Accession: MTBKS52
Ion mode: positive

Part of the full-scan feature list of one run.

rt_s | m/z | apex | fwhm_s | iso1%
366 | 557.156 | 3.0e1 | 4 | -
366 | 493.132 | 2.6e1 | 3 | -
366 | 497.126 | 2.3e1 | 4 | -
366 | 479.143 | 1.9e1 | 7 | -
366 | 527.147 | 4.3e1 | 6 | -
366 | 762.212 | 1.7e1 | 5 | -
367 | 570.329 | 3.7e1 | 10 | -
367 | 631.141 | 2.0e1 | 4 | -
368 | 112.959 | 1.3e1 | 5 | -
368 | 110.017 | 2.0e1 | 25 | -
368 | 139.985 | 1.9e1 | 6 | -
368 | 171.995 | 1.8e1 | 4 | -
369 | 169.979 | 2.1e1 | 5 | -
370 | 139.989 | 1.5e1 | 6 | -
370 | 509.128 | 1.3e1 | 4 | -
372 | 111.984 | 2.3e1 | 7 | -
372 | 115.967 | 1.8e1 | 4 | -
372 | 159.963 | 1.3e1 | 13 | -
372 | 117.934 | 1.2e1 | 4 | -
373 | 570.341 | 2.2e1 | 3 | -
373 | 478.149 | 2.1e1 | 3 | -
373 | 111.519 | 1.2e1 | 5 | -
374 | 158.004 | 3.1e1 | 17 | -
374 | 110.020 | 2.0e1 | 6 | -
375 | 169.974 | 1.8e1 | 6 | -
375 | 102.012 | 1.3e1 | 5 | -
376 | 316.163 | 1.4e1 | 5 | -
378 | 332.088 | 1.3e1 | 3 | -
378 | 241.880 | 1.2e1 | 7 | -
378 | 435.132 | 1.2e1 | 5 | -
379 | 806.327 | 5.0e1 | 3 | -
379 | 215.165 | 2.8e1 | 2 | -
379 | 209.157 | 1.9e1 | 5 | -
380 | 161.133 | 6.3e1 | 3 | -
380 | 141.962 | 4.2e1 | 11 | -
380 | 714.287 | 3.5e1 | 4 | -
380 | 394.239 | 2.7e1 | 4 | -
381 | 613.155 | 6.0e1 | 3 | -
382 | 731.241 | 2.1e1 | 6 | -
382 | 145.941 | 1.4e1 | 4 | -
383 | 171.997 | 2.1e1 | 5 | -
383 | 316.209 | 2.0e1 | 3 | -
384 | 111.983 | 2.6e1 | 10 | -
384 | 806.679 | 3.1e1 | 4 | -
384 | 844.205 | 1.8e1 | 3 | -
385 | 807.192 | 5.6e1 | 4 | -
385 | 832.135 | 4.9e1 | 4 | -
385 | 825.292 | 2.9e1 | 3 | -
385 | 272.106 | 2.0e1 | 3 | -
385 | 112.957 | 1.2e1 | 7 | -
385 | 255.210 | 5.8e1 | 4 | -
385 | 779.217 | 4.3e1 | 5 | -
385 | 417.075 | 3.2e1 | 3 | -
385 | 1575.465 | 3.1e1 | 3 | -
385 | 979.260 | 2.5e1 | 5 | -
385 | 965.260 | 2.4e1 | 3 | -
385 | 877.154 | 1.7e1 | 3 | -
385 | 834.148 | 1.7e1 | 3 | -
386 | 810.265 | 6.9e1 | 4 | -
386 | 600.330 | 3.1e1 | 4 | -
386 | 555.158 | 1.9e1 | 2 | -
386 | 102.011 | 1.6e1 | 7 | -
386 | 130.009 | 1.5e1 | 3 | -
387 | 159.118 | 1.4e1 | 4 | -
388 | 749.218 | 2.2e1 | 5 | -
388 | 730.204 | 4.6e1 | 4 | 37
388 | 100.508 | 1.4e1 | 14 | -
389 | 141.964 | 4.1e1 | 8 | -
389 | 169.979 | 2.5e1 | 12 | -
389 | 166.088 | 2.3e1 | 3 | -
389 | 159.963 | 1.2e1 | 4 | -
390 | 405.120 | 3.6e1 | 4 | -
390 | 847.219 | 2.6e1 | 2 | -
390 | 895.252 | 1.8e1 | 4 | -
390 | 171.997 | 2.1e1 | 5 | -
391 | 893.465 | 1.3e1 | 5 | -
391 | 111.519 | 1.2e1 | 6 | -
392 | 110.019 | 2.3e1 | 9 | -
392 | 171.988 | 1.9e1 | 4 | -
393 | 130.014 | 2.0e1 | 4 | -
396 | 158.004 | 2.8e1 | 11 | -
396 | 803.300 | 1.7e1 | 4 | -
397 | 271.206 | 4.2e1 | 4 | -
397 | 566.215 | 2.1e1 | 5 | -
397 | 156.968 | 1.8e1 | 4 | -
397 | 800.284 | 4.6e1 | 4 | -
397 | 764.396 | 2.5e1 | 4 | -
397 | 297.224 | 1.7e1 | 3 | -
398 | 514.295 | 1.3e1 | 3 | -
398 | 301.253 | 3.2e1 | 8 | -
398 | 111.982 | 2.7e1 | 7 | -
398 | 114.964 | 1.2e1 | 5 | -
399 | 112.015 | 3.5e1 | 31 | -
399 | 139.987 | 1.5e1 | 15 | -
400 | 169.980 | 2.7e1 | 7 | -
400 | 113.964 | 6.9e1 | 99 | -
402 | 158.000 | 2.6e1 | 6 | -
403 | 141.960 | 4.8e1 | 17 | -
403 | 171.994 | 1.7e1 | 9 | -
403 | 186.956 | 4.2e1 | 6 | -
